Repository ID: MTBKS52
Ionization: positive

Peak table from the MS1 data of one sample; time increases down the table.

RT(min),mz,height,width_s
7.48,128.956,4.8e1,7
7.48,285.068,2.0e1,7
7.48,111.984,1.9e1,3
7.48,323.081,5.0e1,4
7.49,113.968,5.2e1,5
7.49,238.066,2.5e1,4
7.49,130.012,9.4e0,5
7.51,184.981,9.3e0,3
7.52,525.132,9.1e0,4
7.53,154.998,2.0e1,8
7.53,557.186,1.1e1,4
7.53,348.285,3.7e1,4
7.53,684.462,1.5e1,6
7.53,625.464,1.4e1,4
7.54,186.959,3.6e1,8
7.54,171.996,1.2e1,4
7.54,616.320,1.1e1,4
7.54,407.186,1.1e1,4
7.54,255.067,1.0e1,5
7.54,626.480,6.1e0,4
7.55,683.472,4.4e1,5
7.55,133.105,3.0e1,4
7.55,324.085,1.2e1,6
7.55,617.294,1.2e1,7
7.55,109.098,6.1e0,4
7.55,819.334,6.1e0,3
7.56,362.297,4.1e1,9
7.56,685.459,3.6e1,5
7.56,135.120,3.5e1,6
7.56,112.016,2.9e1,5
7.56,607.462,1.4e1,4
7.56,377.321,1.2e1,3
7.56,366.996,6.1e0,4
7.56,370.204,5.1e0,5
7.57,171.102,2.1e1,6
7.57,384.168,1.6e1,4
7.57,722.399,1.1e1,3
7.57,166.132,1.0e1,4
7.57,123.116,9.1e0,7
7.58,177.129,4.9e1,4
